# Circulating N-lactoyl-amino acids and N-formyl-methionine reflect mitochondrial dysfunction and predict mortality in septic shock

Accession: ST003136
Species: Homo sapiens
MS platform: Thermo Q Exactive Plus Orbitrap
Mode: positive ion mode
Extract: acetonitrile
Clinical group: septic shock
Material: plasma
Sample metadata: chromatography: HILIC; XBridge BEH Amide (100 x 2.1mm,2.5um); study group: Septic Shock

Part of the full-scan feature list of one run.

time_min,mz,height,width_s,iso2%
1.41,151.110,6.0e5,5,-
1.41,115.050,4.2e5,5,-
1.41,126.093,3.4e5,5,-
1.41,95.060,2.6e5,4,-
1.41,97.040,2.6e5,5,-
1.41,113.071,1.4e5,6,-
1.41,111.055,1.2e5,7,-
1.41,127.086,1.1e5,6,-
1.41,117.066,7.5e4,5,-
1.43,97.076,4.8e5,5,-
1.43,101.071,1.7e5,6,-
1.43,87.055,1.1e5,7,-
1.45,404.127,6.7e5,6,-
1.45,128.070,3.9e5,5,-
1.45,148.039,3.5e5,6,-
1.45,172.072,3.0e5,4,-
1.45,111.092,2.6e5,6,-
1.45,114.066,2.1e5,6,-
1.45,279.159,9.9e4,7,-
1.45,110.104,5.2e4,6,-
1.47,368.104,6.8e5,5,-
1.47,149.071,6.7e5,5,-
1.47,168.102,5.2e5,4,-
1.47,180.047,5.1e5,5,-
1.47,180.102,3.7e5,6,-
1.47,155.107,2.7e5,5,-
1.47,130.086,2.4e5,7,-
1.47,313.143,2.4e5,208,-
1.47,150.091,2.0e5,5,-
1.47,273.054,2.0e5,4,-
1.47,183.101,1.5e5,5,-
1.47,98.983,1.3e5,12,-
1.47,86.096,1.2e5,15,-
1.47,118.065,1.2e5,6,-
1.47,108.081,1.2e5,6,-
1.47,169.122,7.8e4,5,-
1.49,818.604,8.6e5,6,-
1.49,262.038,7.8e5,6,-
1.49,790.574,4.8e5,5,-
1.49,87.398,4.4e5,6,-
1.49,136.075,4.0e5,6,-
1.49,182.081,2.6e5,11,-
1.49,378.111,2.6e5,5,-
1.49,764.557,2.5e5,5,-
1.49,92.731,2.4e5,5,-
1.49,227.164,1.8e5,5,-
1.49,131.107,1.7e5,7,-
1.49,122.096,1.7e5,7,-
1.49,848.651,1.7e5,5,-
1.49,831.570,1.6e5,5,-
1.49,850.665,1.4e5,14,-
1.49,209.153,1.1e5,8,-
1.49,629.284,1.1e5,6,-
1.49,93.021,9.1e4,7,-
1.50,89.952,8.5e5,5,-
1.50,90.176,8.4e5,6,-
1.50,804.553,8.2e5,5,-
1.50,125.000,7.4e5,5,-
1.50,86.726,7.0e5,5,-
1.50,89.728,6.2e5,4,-
1.50,820.583,4.1e5,5,-
1.50,750.542,3.9e5,7,-
1.50,822.598,3.7e5,5,-
1.50,85.397,3.5e5,6,-
1.50,86.838,3.5e5,5,-
1.50,325.248,3.0e5,6,-
1.50,85.173,2.1e5,7,-
1.50,92.955,2.1e5,5,-
1.50,195.639,1.9e5,6,-
1.52,792.552,3.2e5,8,-
1.52,748.526,2.1e5,6,-
1.52,752.557,1.9e5,9,-
1.52,110.060,1.9e5,13,-
1.52,454.353,1.6e5,5,-
1.52,90.400,1.3e5,9,-
1.54,84.060,8.6e5,6,-
1.54,766.537,8.5e5,8,-
1.54,764.522,8.4e5,6,-
1.54,754.538,8.2e5,8,-
1.54,137.071,6.5e5,15,-
1.54,724.526,4.1e5,6,-
1.54,84.171,3.6e5,7,-
1.54,90.289,3.1e5,7,-
1.54,778.537,3.0e5,7,-
1.54,90.091,2.7e5,13,-
1.54,716.558,2.2e5,5,-
1.54,140.011,1.8e5,9,-
1.54,87.621,1.7e5,9,-
1.54,87.734,1.1e5,8,-
1.56,84.730,5.8e5,8,-
1.56,189.639,5.1e5,7,-
1.56,718.573,4.3e5,7,-
1.56,111.117,2.9e5,7,-
1.56,81.169,1.9e5,5,-
1.56,189.890,1.7e5,8,-
1.56,728.521,1.5e5,8,-
1.56,196.144,1.1e5,13,-
1.58,720.552,8.0e5,6,-
1.58,742.536,6.9e5,7,-
1.58,135.101,5.9e5,6,-
1.58,74.060,3.6e5,8,-
1.58,211.144,3.2e5,9,-
1.58,130.065,2.5e5,19,-
1.58,169.133,2.3e5,7,-
1.58,800.612,1.9e5,9,-
1.58,82.726,1.8e5,5,-
1.58,82.950,1.8e5,6,-
1.58,85.841,1.8e5,8,-
1.58,81.617,1.7e5,7,-
1.58,431.315,1.6e5,6,-
1.58,166.026,1.1e5,8,-
1.60,304.154,7.5e5,5,-
1.60,72.080,6.4e5,6,-
1.60,478.298,5.9e5,5,-
1.60,86.096,4.2e5,15,-
1.60,196.084,2.2e5,6,-
1.60,720.586,2.2e5,7,-
1.60,798.564,2.0e5,5,-
1.60,87.622,1.9e5,5,-
1.60,167.106,1.8e5,7,-
1.60,143.106,1.6e5,6,-
1.60,213.160,9.4e4,13,-
1.62,456.368,8.1e5,5,-
1.62,659.332,6.6e5,5,-
1.62,673.527,6.3e5,5,-
1.62,776.578,6.2e5,6,-
1.62,398.326,5.9e5,5,-
1.62,78.173,5.4e5,5,-
1.62,77.552,5.2e5,5,-
1.62,118.065,4.7e5,5,-
1.62,816.620,4.3e5,15,-
1.62,650.438,4.2e5,4,-
1.62,100.075,3.8e5,6,-
1.62,77.949,3.6e5,5,-
1.62,332.105,3.5e5,7,-
1.62,809.649,3.4e5,5,-
1.62,197.128,3.2e5,8,-
1.62,425.345,2.6e5,5,-
1.62,78.285,2.2e5,5,-
1.62,448.342,2.1e5,6,-
1.62,84.505,2.0e5,6,-
1.62,105.070,1.9e5,5,-
1.62,155.118,1.8e5,5,-
1.62,385.310,1.8e5,5,-
1.62,449.326,1.7e5,7,-
1.62,117.070,1.6e5,4,-
1.62,247.148,1.5e5,5,-
1.62,77.803,1.2e5,5,-
1.62,138.066,9.5e4,9,-
1.64,105.033,8.7e5,5,-
1.64,214.053,7.2e5,12,-
1.64,785.649,5.8e5,8,-
1.64,151.099,5.6e5,8,-
1.64,91.054,4.9e5,6,-
1.64,813.681,4.9e5,13,-
1.64,647.512,3.2e5,5,-
1.64,757.619,3.1e5,7,-
1.64,223.112,3.1e5,5,-
1.64,372.311,3.0e5,6,-
1.64,216.159,2.9e5,11,-
1.64,727.573,2.7e5,6,-
1.64,783.635,2.5e5,4,-
1.64,589.302,2.5e5,5,-
1.64,717.588,2.3e5,5,-
1.64,316.111,2.1e5,13,-
1.64,75.059,1.8e5,5,-
1.64,627.534,1.8e5,5,-
1.64,500.304,1.6e5,4,-
1.64,300.076,1.1e5,8,-
1.64,116.107,9.2e4,43,-
1.66,365.232,8.1e5,13,-
1.66,128.107,4.1e5,13,-
1.66,370.295,2.9e5,6,-
1.66,818.637,2.5e5,10,-
1.66,156.102,2.4e5,13,-
1.66,568.339,2.0e5,5,-
1.66,570.355,1.9e5,5,-
1.66,358.295,1.7e5,5,-
1.66,205.086,8.2e4,25,-
1.66,480.345,7.9e4,5,-
1.68,510.355,8.4e5,6,-
1.68,192.105,5.3e5,13,-
1.68,546.355,5.2e5,7,-
1.68,368.279,1.7e5,5,-
1.68,582.245,1.3e5,10,-
1.68,138.055,1.1e5,7,-
1.68,164.070,8.4e4,8,-
1.68,85.040,5.9e4,93,-
1.68,124.043,5.8e4,7,-
1.68,97.076,4.8e4,39,-
1.68,182.117,4.2e4,13,-
1.70,344.279,6.6e5,5,-
1.70,518.322,5.9e5,6,-
1.70,102.091,4.8e5,110,-
1.70,502.292,4.2e5,4,-
1.70,482.360,4.0e5,5,-
1.70,554.392,3.4e5,5,-
1.70,508.375,3.2e5,5,-
1.70,302.215,2.5e5,5,-
1.70,508.340,2.3e5,4,-
1.70,356.279,2.1e5,5,-
1.70,542.323,2.0e5,5,-
1.70,300.134,1.6e5,26,-
1.70,104.107,1.6e5,5,-
1.70,279.159,5.7e4,26,-
1.70,314.147,4.7e4,90,-
1.72,88.076,4.1e5,108,-
1.72,480.308,3.1e5,5,-
1.72,330.263,2.3e5,7,-
1.72,581.238,1.4e5,18,-
1.72,340.248,1.2e5,6,-
1.72,844.652,1.1e5,10,-
1.72,245.050,8.5e4,38,-
1.72,172.071,8.3e4,47,-
1.72,479.296,8.2e4,5,-
1.72,414.321,8.0e4,7,-
1.72,153.127,6.6e4,15,-
1.72,901.803,6.2e4,33,-
1.72,820.737,6.1e4,17,-
1.72,109.101,5.1e4,22,-
1.74,468.308,6.9e5,6,-
1.74,454.292,4.8e5,7,-
1.74,874.784,4.4e5,33,-
1.74,201.044,2.4e5,12,-
1.74,846.753,1.3e5,12,-
1.74,191.081,7.9e4,8,-
1.74,144.982,7.6e4,38,-
1.74,822.752,7.5e4,34,-
1.74,110.060,6.4e4,12,-
1.74,256.263,3.9e4,68,-
1.76,118.086,4.3e5,11,-
1.76,872.769,1.6e5,18,-
1.76,184.060,1.5e5,10,-
1.76,284.115,7.4e4,12,-
1.76,177.093,7.0e4,8,-
1.78,137.071,5.9e5,25,-
1.78,848.769,3.1e5,34,-
1.78,195.113,2.3e5,10,-
1.78,132.102,2.0e5,12,-
1.78,900.800,8.3e4,29,-
1.78,337.142,8.1e4,24,-
1.78,898.784,7.3e4,17,-
1.78,889.795,5.4e4,28,-
1.78,301.118,4.9e4,32,-
1.78,166.032,4.5e4,18,-
1.80,249.097,5.5e5,17,-
1.80,100.079,2.1e5,5,-
1.80,154.086,1.8e5,21,-
1.80,214.144,1.3e5,13,-
1.80,244.058,1.2e5,39,-
1.80,203.055,1.1e5,14,-
1.80,185.044,1.1e5,16,-
1.80,266.123,8.5e4,16,-
1.80,139.002,8.1e4,14,-
1.80,237.069,7.3e4,10,-
1.80,173.071,6.4e4,28,-
1.80,124.039,5.7e4,52,-
1.80,224.037,4.1e4,6,-
1.80,821.740,3.9e4,11,-
1.82,179.118,2.7e5,13,-
1.82,218.092,1.9e5,16,-
1.82,157.049,1.7e5,18,-
1.82,122.096,1.4e5,16,-
1.82,203.091,1.2e5,16,-
1.82,178.099,1.1e5,10,-
1.82,405.367,8.8e4,5,-
1.82,902.815,8.0e4,37,-
1.82,145.076,6.9e4,16,-
1.82,112.076,6.6e4,24,-
1.82,230.084,5.7e4,7,-
1.82,135.080,5.3e4,23,-
1.82,155.106,4.6e4,22,-
1.82,148.039,4.6e4,43,-
1.82,88.058,3.4e4,10,-
1.84,298.155,1.7e5,16,-
1.84,141.102,1.2e5,12,-
1.84,146.060,9.4e4,22,-
1.84,102.055,8.9e4,28,-
1.84,124.050,7.0e4,12,-
1.84,107.967,6.3e4,15,-
1.84,115.050,6.0e4,37,-
1.84,333.075,6.0e4,13,-
1.84,73.076,5.5e4,21,-
1.84,175.060,4.9e4,12,-
1.84,305.186,4.8e4,23,-
1.84,674.531,4.7e4,6,-
1.84,602.299,4.6e4,20,-
1.84,118.068,4.4e4,82,-
1.84,115.087,4.2e4,13,-
1.84,186.076,3.9e4,7,-
1.84,175.034,3.5e4,9,-
1.84,117.102,3.3e4,53,-
1.86,72.081,2.7e5,61,-
1.86,246.068,2.2e5,13,-
1.86,192.159,1.9e5,16,-
1.86,187.144,1.8e5,12,-
1.86,271.079,1.7e5,11,-
1.86,182.069,1.7e5,12,-
1.86,199.144,1.5e5,10,-
1.86,245.060,1.4e5,10,-
1.86,225.999,1.3e5,17,-
1.86,372.310,1.2e5,7,-
1.86,227.059,1.0e5,12,-
1.86,370.295,9.8e4,9,-
1.86,286.127,6.3e4,22,-
1.86,330.245,5.8e4,9,-
1.86,723.540,4.9e4,14,-
1.86,95.085,4.9e4,23,-
1.86,201.033,4.5e4,6,-
1.86,206.067,4.1e4,87,-
1.86,139.087,3.9e4,36,-
1.86,797.527,3.8e4,15,-
1.88,185.103,2.1e5,13,-
1.88,183.113,8.2e4,27,-
1.88,222.098,8.2e4,14,-
1.88,725.556,5.5e4,20,-
1.88,87.055,4.8e4,84,-
1.88,368.279,4.6e4,23,-
1.88,132.068,4.3e4,17,-
1.88,138.091,4.2e4,12,-
1.88,162.058,4.2e4,6,-
1.88,188.092,3.3e4,9,-
1.90,126.012,4.4e5,15,-
1.90,100.080,2.1e5,10,-
1.90,267.052,1.7e5,11,-
1.90,198.033,1.0e5,11,-
1.90,135.092,8.8e4,9,-
1.90,235.080,8.3e4,12,-
1.90,917.826,7.9e4,31,-
1.90,303.123,7.3e4,10,-
1.90,851.788,6.6e4,40,-
1.90,344.228,5.3e4,15,-
1.90,208.057,4.6e4,15,-
1.90,70.029,4.4e4,10,-
1.90,522.222,4.3e4,5,-
1.90,840.620,4.2e4,9,-
1.90,199.001,3.8e4,16,-
1.90,568.339,3.5e4,25,-
1.90,146.980,3.1e4,20,-
1.92,114.091,8.5e5,32,-
1.92,223.053,3.7e5,22,-
1.92,178.089,3.5e5,14,-
1.92,876.799,3.2e5,45,-
1.92,244.191,1.5e5,25,-
1.92,155.081,7.6e4,21,-
1.92,188.128,6.5e4,14,-
1.92,190.090,5.0e4,12,-
1.92,172.097,4.5e4,44,-
1.92,392.287,4.0e4,54,-
1.92,570.354,3.2e4,12,-
1.94,302.215,1.4e5,28,-
1.94,796.524,9.4e4,17,-
1.94,157.076,9.2e4,21,-
1.94,804.550,8.1e4,16,-
1.94,256.175,7.5e4,15,-
1.94,798.538,7.0e4,17,-
1.94,348.101,6.4e4,17,-
1.94,224.061,6.2e4,10,-
1.94,168.065,5.9e4,18,-
1.94,199.180,5.6e4,90,-
1.94,462.201,5.2e4,32,-
1.94,227.175,4.6e4,15,-
1.94,554.392,4.5e4,15,-
1.94,148.097,3.7e4,5,-
1.94,879.739,3.5e4,21,-
1.94,94.065,3.5e4,7,-
1.94,478.197,3.4e4,27,-
1.94,125.004,3.3e4,12,-
1.94,129.102,3.2e4,14,-
1.94,283.175,3.0e4,9,-
1.96,225.069,6.3e5,17,-
1.96,195.123,2.9e5,12,-
1.96,239.149,2.8e5,14,-
1.96,239.077,2.3e5,18,-
1.96,158.060,1.8e5,12,-
1.96,132.044,1.5e5,14,-
1.96,142.086,1.2e5,21,-
1.96,915.811,9.2e4,26,-
1.96,181.097,3.3e4,27,-
1.96,824.555,3.2e4,6,-
1.98,283.122,5.7e4,15,-
1.98,170.042,4.1e4,6,-
1.98,388.254,3.4e4,11,-
2.01,298.097,2.0e5,17,-
2.01,185.119,1.5e5,7,-
2.01,119.090,6.1e4,25,-
2.01,161.018,5.9e4,10,-
2.01,109.076,4.3e4,16,-
2.01,224.057,3.5e4,15,-
2.01,853.725,3.4e4,11,-
2.03,165.066,1.8e5,14,-
2.03,185.120,1.7e5,11,-
2.03,185.117,7.2e4,14,-
2.03,300.201,7.0e4,17,-
2.03,258.065,5.0e4,14,-
2.03,171.113,4.4e4,17,-
2.03,168.123,4.1e4,9,-
2.03,147.055,3.4e4,35,-
2.03,76.076,3.4e4,9,-
2.03,352.165,3.0e4,23,-
